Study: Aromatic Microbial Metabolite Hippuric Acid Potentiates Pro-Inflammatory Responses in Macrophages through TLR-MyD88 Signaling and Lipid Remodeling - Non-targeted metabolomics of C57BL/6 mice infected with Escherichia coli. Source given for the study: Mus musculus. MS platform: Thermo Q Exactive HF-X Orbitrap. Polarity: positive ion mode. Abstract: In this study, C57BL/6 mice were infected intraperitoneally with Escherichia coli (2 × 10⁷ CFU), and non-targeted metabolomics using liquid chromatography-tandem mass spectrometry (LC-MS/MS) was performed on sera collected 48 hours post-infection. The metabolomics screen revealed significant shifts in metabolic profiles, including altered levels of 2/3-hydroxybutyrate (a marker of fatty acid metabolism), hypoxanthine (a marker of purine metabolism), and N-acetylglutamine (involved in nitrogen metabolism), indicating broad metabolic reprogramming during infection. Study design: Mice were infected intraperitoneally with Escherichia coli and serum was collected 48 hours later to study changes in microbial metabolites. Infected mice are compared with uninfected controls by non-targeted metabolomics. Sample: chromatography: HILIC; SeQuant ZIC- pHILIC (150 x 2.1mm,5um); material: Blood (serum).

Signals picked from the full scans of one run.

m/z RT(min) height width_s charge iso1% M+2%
327.0786 9.94 1.4e5 9 - - -
212.0900 9.96 6.8e5 34 - - -
142.9485 9.96 4.5e5 6 - - -
254.9393 9.96 2.8e5 7 - - -
198.9439 9.96 2.4e5 5 - - -
244.1337 9.96 1.1e5 26 - - -
333.9314 9.96 1.1e5 6 - - -
217.1076 9.98 4.4e6 10 - - -
172.1336 9.98 2.6e6 20 - - -
278.9102 9.98 4.6e5 5 - - -
396.8616 9.98 2.8e5 3 - - -
193.9886 9.98 2.3e5 6 - - -
151.0969 10.00 2.8e6 67 - - -
336.8946 10.00 2.5e6 30 - - -
358.8766 10.00 6.3e5 5 - - -
353.9213 10.00 5.6e5 30 - - -
460.8255 10.00 1.4e5 5 - - -
74.0966 10.01 1.3e6 28 - - -
556.7946 10.01 4.9e5 24 - - -
392.2882 10.01 1.1e5 119 - - -
400.9013 10.05 8.0e5 15 - - -
620.8013 10.05 2.0e5 12 - - -
417.8602 10.07 4.0e5 16 - - -
392.9153 10.07 1.4e5 9 - - -
217.1076 10.09 4.3e6 12 - - -
176.9717 10.09 3.8e6 16 - - -
140.0111 10.09 2.6e6 10 - - -
116.0111 10.09 2.3e6 11 - - -
294.9384 10.09 3.8e5 10 - - -
194.0851 10.11 5.3e6 6 - - -
418.8653 10.11 2.6e5 17 - - -
433.8878 10.13 7.6e5 18 - - -
514.8384 10.13 5.6e5 17 - - -
636.7610 10.13 5.0e5 16 - - -
399.9048 10.13 2.0e5 15 - - -
337.8942 10.13 1.2e5 28 - - -
96.0447 10.13 1.1e5 15 - - -
218.9847 10.13 1.1e5 15 - - -
124.0972 10.15 3.6e6 44 - - -
120.9665 10.15 6.8e5 20 - - -
274.9486 10.15 4.9e5 20 - - -
218.9436 10.15 3.4e5 21 - - -
418.8576 10.15 2.5e5 16 - - -
658.7426 10.15 1.8e5 21 - - -
734.7380 10.15 1.6e5 14 - - -
531.8650 10.15 1.5e5 17 - - -
100.9888 10.15 1.4e5 8 - - -
612.8154 10.15 1.2e5 18 - - -
278.8763 10.16 1.1e5 12 - - -
494.8484 10.18 3.8e5 25 - - -
414.8849 10.20 2.8e5 29 - - -
234.1858 10.20 1.3e5 86 - - -
144.1105 10.20 1.1e5 20 - - -
438.8432 10.22 1.7e6 24 - - -
540.8347 10.22 3.0e5 25 - - -
448.8352 10.22 2.2e5 23 - - -
454.8171 10.22 1.5e5 23 - - -
105.0702 10.22 1.5e5 19 - - -
413.8978 10.22 1.5e5 40 - - -
197.1178 10.22 1.2e5 88 - - -
119.1182 10.22 1.1e5 7 - - -
654.7717 10.24 6.7e5 16 - - -
430.8625 10.24 1.8e5 25 - - -
380.9114 10.24 1.3e5 29 - - -
573.8212 10.24 1.1e5 21 - - -
59.0607 10.26 4.9e6 35 - - -
476.8281 10.26 3.1e5 20 - - -
273.9549 10.26 1.2e5 37 - - -
578.7766 10.28 2.3e5 19 - - -
114.0941 10.28 1.5e5 28 - - -
69.0701 10.28 1.2e5 79 - - -
256.9283 10.30 1.0e6 33 - - -
460.8251 10.30 2.2e5 19 - - -
217.1076 10.31 4.3e6 19 - - -
358.8766 10.33 7.4e5 24 - - -
498.8101 10.33 1.7e5 14 - - -
114.0893 10.33 1.5e5 109 - - -
124.0869 10.33 1.1e5 19 - - -
212.1205 10.35 1.8e5 38 - - -
460.8683 10.35 1.1e5 20 - - -
392.8826 10.35 1.1e5 7 - - -
212.1075 10.37 1.3e5 29 - - -
245.1501 10.39 1.1e5 53 - - -
264.1599 10.39 1.1e5 66 - - -
239.1395 10.41 4.8e6 34 - - -
418.8532 10.41 2.3e5 23 - - -
391.8848 10.41 1.5e5 38 - - -
130.9669 10.41 1.1e5 23 - - -
191.1283 10.43 1.3e5 83 - - -
180.0659 10.43 1.2e5 77 - - -
212.1131 10.43 1.1e5 78 - - -
102.0553 10.43 1.1e5 54 - - -
126.0666 10.47 1.3e5 49 - - -
193.9887 10.48 3.2e5 40 - - -
396.8616 10.48 3.0e5 28 - - -
418.8436 10.48 2.0e5 18 - - -
212.1212 10.50 1.9e5 28 - - -
380.8586 10.52 3.1e5 29 - - -
141.1139 10.54 2.6e6 25 - - -
212.0991 10.54 1.4e6 5 - - -
316.8952 10.54 2.2e5 29 - - -
239.1395 10.56 4.7e6 12 - - -
173.0813 10.56 1.3e6 24 - - -
278.9103 10.56 5.8e5 28 - - -
105.0701 10.56 1.7e5 22 - - -
478.8356 10.58 1.1e5 17 - - -
176.9717 10.62 3.8e6 5 - - -
236.9575 10.64 2.1e5 30 - - -
176.9620 10.65 1.7e6 46 - - -
316.9048 10.65 5.3e5 54 - - -
198.9439 10.65 4.4e5 29 - - -
254.9393 10.65 2.6e5 35 - - -
276.9213 10.65 1.4e5 28 - - -
356.8876 10.65 1.2e5 32 - - -
237.1855 10.65 1.1e5 48 - - -
239.1395 10.67 4.6e6 9 - - -
217.1076 10.67 4.5e6 5 - - -
127.0757 10.67 4.3e5 28 - - -
240.9255 10.67 1.7e5 40 - - -
218.9847 10.67 1.5e5 37 - - -
212.0773 10.67 1.4e5 37 - - -
280.9357 10.67 1.2e5 31 - - -
158.9224 10.67 1.1e5 25 - - -
59.0607 10.69 5.0e6 9 - - -
176.9717 10.69 4.1e6 5 - - -
212.0901 10.69 5.9e5 33 - - -
262.9074 10.69 1.1e5 34 - - -
193.9983 10.71 2.2e6 46 - - -
142.9485 10.71 6.2e5 41 - - -
212.1065 10.71 1.3e5 14 - - -
203.0071 10.71 1.3e5 34 - - -
219.1961 10.71 1.2e5 37 - - -
234.0776 10.73 6.4e5 39 - - -
59.0607 10.75 5.1e6 20 - - -
300.8922 10.75 1.7e5 27 - - -
126.0666 10.75 1.0e5 36 - - -
217.1076 10.77 4.3e6 7 - - -
127.0756 10.77 3.4e5 6 - - -
242.1585 10.77 1.1e5 43 - - -
130.1594 10.79 1.4e6 245 - - -
158.9865 10.79 3.1e5 46 - - -
220.9260 10.79 1.6e5 20 - - -
176.0922 10.79 1.5e5 42 - - -
157.0864 10.79 1.5e5 77 - - -
114.0940 10.79 1.2e5 15 - - -
225.1238 10.79 1.2e5 25 - - -
110.0602 10.79 1.1e5 15 - - -
212.0704 10.81 1.9e5 26 - - -
115.9644 10.81 1.8e5 68 - - -
144.1023 10.81 1.1e5 25 - - -
212.0785 10.81 1.0e5 20 - - -
105.0701 10.82 1.4e5 18 - - -
61.0400 10.84 1.9e6 40 - - -
86.0603 10.84 1.6e6 88 - - -
338.8868 10.84 5.2e5 35 - - -
64.0161 10.84 3.8e5 37 - - -
186.1606 10.84 2.9e5 37 - - -
92.0709 10.86 2.5e5 108 - - -
315.1589 10.86 1.1e5 28 - - -
318.9126 10.90 1.5e5 25 - - -
342.2030 10.92 1.2e5 27 - - -
333.9314 10.94 2.8e5 31 - - -
360.8687 10.94 2.1e5 14 - - -
258.9205 10.94 1.4e5 19 - - -
410.0417 10.94 1.3e5 17 - - -
217.1076 10.96 4.4e6 12 - - -
220.9356 10.96 4.4e5 18 - - -
276.9311 10.96 3.9e5 11 - - -
394.8824 10.96 1.1e5 10 - - -
334.9154 10.96 1.0e5 19 - - -
254.9491 10.98 5.0e5 16 - - -
236.9386 10.98 3.9e5 14 - - -
253.9651 10.98 3.4e5 16 - - -
496.8406 10.98 1.3e5 12 - - -
198.9537 10.99 3.9e6 28 - - -
127.0757 10.99 4.3e5 30 - - -
416.8740 10.99 3.3e5 7 - - -
271.9756 10.99 2.9e5 12 - - -
574.8278 10.99 2.2e5 7 - - -
396.8997 10.99 2.1e5 9 - - -
474.8587 10.99 1.6e5 10 - - -
337.9447 10.99 1.3e5 11 - - -
162.0765 11.01 1.0e5 37 - - -
152.1285 11.03 4.3e6 102 - - -
129.0550 11.03 1.1e5 49 - - -
193.9921 11.05 3.8e5 8 - - -
95.9969 11.05 1.7e5 5 - - -
371.1019 11.05 1.2e5 111 - - -
176.9521 11.07 2.6e5 8 - - -
585.8177 11.07 1.6e5 15 - - -
193.9759 11.07 1.1e5 8 - - -
165.0552 11.07 1.1e5 9 - - -
167.1435 11.07 1.1e5 79 - - -
61.0400 11.09 1.8e6 8 - - -
320.9384 11.09 2.6e5 27 - - -
256.1912 11.09 1.6e5 29 - - -
195.1385 11.09 1.3e5 72 - - -
204.1600 11.09 1.2e5 47 - - -
150.1129 11.09 1.2e5 10 - - -
212.0896 11.11 8.6e5 31 - - -
